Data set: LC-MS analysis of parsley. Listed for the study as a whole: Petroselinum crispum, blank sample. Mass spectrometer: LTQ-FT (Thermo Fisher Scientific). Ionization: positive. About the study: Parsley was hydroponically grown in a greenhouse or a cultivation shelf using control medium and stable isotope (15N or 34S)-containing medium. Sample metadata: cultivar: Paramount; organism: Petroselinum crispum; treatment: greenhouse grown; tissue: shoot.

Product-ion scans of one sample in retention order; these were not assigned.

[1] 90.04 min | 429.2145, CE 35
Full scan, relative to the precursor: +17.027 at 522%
M/Z	rel. int.
411.234	999
341.178	326
383.309	230
393.449	228
324.972	159
303.168	143
338.868	142
366.900	125
297.301	121
177.007	106
165.006	106
238.966	97
385.287	97
225.024	88
309.141	81
260.290	76
400.767	73
281.290	72
149.115	68
253.193	65
398.129	64
247.183	61
371.175	59
353.186	57
216.967	53
299.050	51
323.112	51
285.071	50
368.805	49
373.190	48
409.341	48
227.137	47
296.105	46
196.957	46
365.259	46
344.896	43

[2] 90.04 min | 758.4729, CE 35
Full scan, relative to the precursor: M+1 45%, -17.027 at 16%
M/Z	rel. int.
462.446	999
461.240	368
530.436	356
512.278	259
720.367	200
480.313	165
606.204	161
741.012	158
456.074	150
715.744	143
485.419	126
701.057	105
307.132	95
705.070	92
593.450	85
595.422	75
357.191	75
377.390	71
411.256	71
686.734	69
233.242	67
426.749	67
537.154	67
645.077	65
585.424	63
615.536	63
588.352	62
280.983	61
576.702	61
229.156	60
496.001	59
409.026	56
692.538	56
643.286	54
501.267	54
741.638	52

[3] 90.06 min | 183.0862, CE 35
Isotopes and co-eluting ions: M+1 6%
M/Z	rel. int.
164.958	999
146.943	601
129.047	112
68.957	40

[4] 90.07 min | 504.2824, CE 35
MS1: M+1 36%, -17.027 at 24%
M/Z	rel. int.
397.011	999
486.764	914
468.517	226
445.315	140
469.213	97
251.116	88
428.456	76
207.140	66
446.426	57
340.367	53
485.307	44
430.031	44
426.883	42

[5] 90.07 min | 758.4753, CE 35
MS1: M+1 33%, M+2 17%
M/Z	rel. int.
461.372	999
529.330	274
511.477	202
443.437	172
605.385	142
307.313	91
740.437	88
547.272	87
543.363	87
561.393	75
417.373	45
421.376	44
406.262	40
496.301	40

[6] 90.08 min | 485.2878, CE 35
M/Z	rel. int.
468.278	999
467.237	736
440.773	174
397.283	158
320.028	117
369.018	111
239.136	96
313.150	91
311.142	90
413.686	89
267.118	89
271.122	86
438.195	80
295.342	73
442.850	73
392.790	71
277.105	69
339.202	62
425.268	62
225.255	57
383.263	56
436.276	53
379.413	51
223.153	50
411.102	48
452.297	48
244.986	48
453.255	48
398.139	48
429.220	48
192.945	46
301.161	43
180.993	41

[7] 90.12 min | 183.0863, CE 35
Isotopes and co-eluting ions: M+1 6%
M/Z	rel. int.
165.029	999
146.923	627
128.947	108

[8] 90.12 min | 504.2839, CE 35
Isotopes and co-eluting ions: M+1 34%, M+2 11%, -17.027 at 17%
M/Z	rel. int.
397.103	999
486.584	667
468.854	292
396.485	119
207.140	118
269.148	69
447.422	69
251.186	64
319.204	56
365.145	55
448.255	51
446.241	49
228.073	42

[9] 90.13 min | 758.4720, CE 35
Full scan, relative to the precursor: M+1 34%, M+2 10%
M/Z	rel. int.
461.333	999
307.328	268
529.427	218
605.367	193
547.308	136
511.558	133
443.490	123
691.462	102
479.423	100
740.306	88
411.342	65
229.209	58
349.306	56
433.415	55
553.338	51
698.305	48
623.424	46
587.364	42
459.011	42
297.172	42
502.453	42

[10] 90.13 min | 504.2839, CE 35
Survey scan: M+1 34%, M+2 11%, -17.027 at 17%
M/Z	rel. int.
398.215	999
487.239	634
487.869	533
397.258	442
447.314	393
431.311	167
445.270	162
301.134	142
357.282	129
416.652	103
277.206	100
343.239	95
443.095	88
473.386	80
405.457	77
345.277	74
419.345	74
261.089	73
459.392	67
305.381	66
449.358	64
313.297	61
391.715	56
413.335	54
211.180	54
373.383	53
430.513	51
311.044	51
317.331	50
265.259	48
433.406	48
331.359	47
378.089	46
347.157	45
309.335	44
470.224	43

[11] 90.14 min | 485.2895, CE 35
M/Z	rel. int.
468.189	999
467.268	790
427.125	263
397.396	176
325.299	154
319.218	154
425.286	154
399.095	142
441.370	137
353.087	120
308.996	116
449.398	112
431.309	112
469.170	111
361.206	105
279.128	105
327.298	103
311.045	102
297.219	100
187.061	96
411.386	96
436.170	93
238.856	92
409.388	89
310.274	89
461.399	81
197.203	79
365.269	79
369.291	73
371.242	72
314.986	71
320.980	71
307.284	70
163.167	66
439.452	65
285.002	62

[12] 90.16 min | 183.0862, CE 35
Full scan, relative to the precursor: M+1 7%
M/Z	rel. int.
164.937	999
146.950	604
128.992	110

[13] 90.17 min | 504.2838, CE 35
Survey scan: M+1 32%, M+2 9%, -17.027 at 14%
M/Z	rel. int.
487.313	999
398.120	556
417.259	241
397.473	223
445.183	148
447.438	147
446.545	131
470.119	125
421.146	120
301.159	92
461.382	92
473.442	92
277.294	71
469.195	69
471.211	67
365.260	62
159.062	58
299.174	55
267.160	55
197.133	53
406.894	49
293.105	46
484.464	43

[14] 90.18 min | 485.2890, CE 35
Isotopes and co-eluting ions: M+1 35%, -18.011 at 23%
M/Z	rel. int.
468.348	999
467.294	463
293.342	117
387.117	111
327.044	108
341.070	104
194.945	104
311.266	102
384.921	102
319.113	99
441.412	99
355.183	86
220.059	82
423.475	77
297.099	75
323.188	72
309.370	69
458.244	63
428.109	63
443.463	63
300.178	61
397.268	59
250.041	58
219.237	56
230.059	56
386.204	56
425.300	53
438.055	52
281.213	52
453.076	51
353.248	47
421.409	46
265.020	43
286.296	43
192.978	42
395.408	42

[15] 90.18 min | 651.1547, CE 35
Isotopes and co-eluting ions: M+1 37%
M/Z	rel. int.
272.037	999
271.051	980
520.127	679
519.133	184
633.472	114
634.487	72
434.113	71
476.112	57
566.066	56
433.071	41

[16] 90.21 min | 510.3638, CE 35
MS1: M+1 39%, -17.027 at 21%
M/Z	rel. int.
493.411	999
420.136	858
492.487	792
419.221	735
450.000	555
346.273	375
421.130	311
367.242	306
468.517	268
475.406	194
453.449	191
370.376	186
465.384	178
382.329	167
463.024	165
170.118	165
410.274	164
287.067	155
390.396	151
491.573	145
210.203	137
408.374	130
279.344	118
450.668	117
429.019	117
442.172	114
466.537	105
421.975	97
380.453	83
336.315	80
357.151	78
228.924	77
352.270	70
451.990	70
409.310	70
436.414	65

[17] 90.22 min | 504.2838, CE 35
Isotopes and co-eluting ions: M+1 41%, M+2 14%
M/Z	rel. int.
487.347	999
398.162	468
397.145	290
488.380	226
431.434	184
227.144	140
447.386	128
175.108	104
279.126	91
469.454	88
476.977	78
341.050	78
433.340	69
417.332	68
313.357	63
187.093	63
381.463	61
354.998	61
374.995	56
282.340	54
350.239	53
475.457	50
449.158	50
305.360	47
401.401	47
213.262	47
391.332	42
336.833	41
326.187	41
318.298	41

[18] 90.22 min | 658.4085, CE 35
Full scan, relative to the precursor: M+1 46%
M/Z	rel. int.
517.432	999
640.412	702

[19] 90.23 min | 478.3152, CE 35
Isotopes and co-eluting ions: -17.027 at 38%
M/Z	rel. int.
460.914	999
390.362	290
460.035	237
297.189	227
404.175	192
418.335	184
290.222	171
432.399	136
365.452	135
330.338	119
261.144	118
420.354	111
328.121	100
424.443	100
215.243	95
219.012	86
393.396	80
307.976	80
380.376	78
147.091	76
261.954	73
331.741	68
316.348	68
360.947	65
417.706	65
428.983	63
342.972	61
280.949	57
398.249	55
403.400	55
443.278	54
367.198	51
419.372	50
377.235	48
271.099	47
391.353	43

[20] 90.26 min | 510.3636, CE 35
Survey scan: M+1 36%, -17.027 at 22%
M/Z	rel. int.
492.320	999
420.406	821
493.356	593
421.201	448
474.580	367
464.902	264
424.240	241
321.073	212
362.712	190
436.077	187
452.461	167
304.190	158
435.364	152
475.664	141
179.124	133
419.186	127
378.023	120
391.282	112
261.197	112
178.218	112
408.317	97
464.089	93
337.134	93
407.489	86
297.265	82
463.342	80
301.218	76
283.307	74
428.478	68
315.178	67
460.564	67
451.479	63
345.684	61
331.152	61

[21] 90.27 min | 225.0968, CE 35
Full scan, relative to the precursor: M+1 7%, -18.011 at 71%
M/Z	rel. int.
206.984	999
183.904	526
182.924	221
189.102	175
208.257	136
169.119	126
167.104	114
179.103	105
165.062	105
197.110	104
147.036	86
209.064	85
154.988	68
140.967	42
120.901	41
193.091	41

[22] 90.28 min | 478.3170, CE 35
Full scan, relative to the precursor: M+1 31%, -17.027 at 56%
M/Z	rel. int.
461.372	999
459.401	939
328.352	858
391.268	840
418.433	817
297.043	630
373.789	553
324.337	547
432.403	488
376.286	466
261.218	390
389.314	360
377.817	323
215.089	283
200.883	279
274.282	267
414.510	258
400.892	245
360.135	223
431.004	211
419.119	206
435.524	198
416.357	175
448.346	165
337.097	164
442.307	157
279.307	155
397.899	153
152.037	153
271.115	152
243.081	142
446.281	132
272.168	130
293.213	130
283.270	119
406.222	118

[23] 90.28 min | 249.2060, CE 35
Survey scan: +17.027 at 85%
M/Z	rel. int.
173.027	999
114.937	379
231.052	183
116.915	146
174.892	129
100.925	50
189.054	48
221.157	41

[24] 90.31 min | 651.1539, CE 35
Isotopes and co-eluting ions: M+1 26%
M/Z	rel. int.
271.058	999
519.056	717
565.051	59
475.193	55
433.069	47

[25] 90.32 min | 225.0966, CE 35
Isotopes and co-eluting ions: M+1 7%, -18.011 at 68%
M/Z	rel. int.
207.041	999
183.948	511
182.958	267
165.055	147
189.096	137
197.096	120
169.109	110
104.997	82
155.047	79
179.040	66
209.104	66
209.967	64
137.042	56
167.108	55
141.117	55
146.960	55
182.204	40
148.882	40

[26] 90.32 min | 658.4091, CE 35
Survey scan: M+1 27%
M/Z	rel. int.
517.389	999
640.389	749

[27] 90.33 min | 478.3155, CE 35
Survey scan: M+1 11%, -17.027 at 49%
M/Z	rel. int.
460.675	999
420.419	92
418.295	75
250.199	75
243.141	74
353.344	68
221.180	64
309.111	62
328.259	60
177.131	54
297.340	49
337.095	46
450.531	45
367.666	45
425.341	44
404.306	42

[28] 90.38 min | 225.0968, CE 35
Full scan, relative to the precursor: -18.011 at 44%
M/Z	rel. int.
206.950	999
183.996	475
182.925	225
189.119	210
208.135	132
167.042	110
146.941	94
169.047	91
210.049	85
208.977	75
197.076	67
155.061	59
179.127	59
165.133	57
109.050	50
105.026	43

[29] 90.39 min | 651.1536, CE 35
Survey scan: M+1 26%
M/Z	rel. int.
271.020	999
519.105	701
565.107	56
433.172	43

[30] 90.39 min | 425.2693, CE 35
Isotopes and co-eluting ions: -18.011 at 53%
M/Z	rel. int.
407.121	999
367.105	187
365.299	149
307.093	135
336.907	104
379.396	92
265.020	89
381.297	89
327.189	76
378.225	67
237.169	66
321.327	56
293.260	49
267.200	48
249.126	46
277.066	45
284.274	45
383.694	44
252.909	44

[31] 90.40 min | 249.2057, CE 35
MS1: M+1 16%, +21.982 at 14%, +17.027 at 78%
M/Z	rel. int.
173.121	999
114.905	370
231.017	200
116.954	150
100.939	79
174.940	73

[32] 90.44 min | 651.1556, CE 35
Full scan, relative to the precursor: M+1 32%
M/Z	rel. int.
271.143	999
519.066	630
565.046	66
433.160	60

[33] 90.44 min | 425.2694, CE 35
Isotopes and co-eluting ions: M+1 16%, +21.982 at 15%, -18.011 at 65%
M/Z	rel. int.
407.193	999
379.122	366
365.277	179
327.261	128
323.116	118
237.130	99
253.084	96
277.243	93
351.194	87
337.315	87
197.949	84
367.102	82
325.325	80
267.123	76
293.142	76
275.244	75
265.214	71
389.222	66
311.333	63
363.284	62
309.338	59
315.232	55
249.105	54
380.412	52
295.265	51
189.130	51
408.376	45
283.161	43
261.288	41

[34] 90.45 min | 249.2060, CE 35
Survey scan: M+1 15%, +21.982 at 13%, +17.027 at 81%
M/Z	rel. int.
172.963	999
114.983	304
231.027	212
174.935	44

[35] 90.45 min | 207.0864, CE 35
M/Z	rel. int.
188.999	999
151.045	699
132.929	367
128.950	314
146.936	266
144.975	226
176.048	155
88.967	99
110.964	87
179.080	86
192.080	67
160.989	63
123.006	62
177.140	56
148.982	47
68.989	42
165.061	40

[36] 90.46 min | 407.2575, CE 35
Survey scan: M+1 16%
M/Z	rel. int.
389.308	999
239.210	721
298.209	500
349.163	486
301.175	413
275.152	373
331.200	354
221.071	309
209.110	273
307.357	263
195.180	240
247.177	224
197.105	199
154.985	199
299.308	199
233.164	188
265.191	184
365.197	183
169.023	183
289.328	171
245.164	165
237.053	164
223.195	162
305.152	153
379.205	149
157.057	146
297.154	135
311.174	130
145.050	129
207.158	128
321.243	112
263.265	108
227.224	107
225.129	107
371.259	106
285.264	105

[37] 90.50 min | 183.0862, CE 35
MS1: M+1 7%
M/Z	rel. int.
164.963	999
146.955	647
128.989	117
68.929	45

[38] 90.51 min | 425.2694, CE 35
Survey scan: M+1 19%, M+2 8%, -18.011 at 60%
M/Z	rel. int.
407.166	999
379.364	250
367.247	174
323.093	148
365.297	125
295.130	118
353.065	112
219.132	94
351.247	91
393.368	83
381.277	82
416.333	79
209.110	68
220.220	67
380.237	59
253.166	55
361.031	52
378.256	44

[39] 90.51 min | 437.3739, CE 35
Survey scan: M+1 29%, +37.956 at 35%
M/Z	rel. int.
419.386	999
402.342	786
420.359	538
384.393	185
385.425	97
367.417	60

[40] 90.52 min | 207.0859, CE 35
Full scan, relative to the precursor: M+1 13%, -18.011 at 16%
M/Z	rel. int.
188.994	999
150.988	669
133.026	320
128.921	289
146.948	246
145.082	187
88.996	128
176.031	122
110.896	74
149.063	63
179.094	62
68.971	60
122.924	56
176.977	50
165.024	44
192.143	41
161.043	40
175.028	40
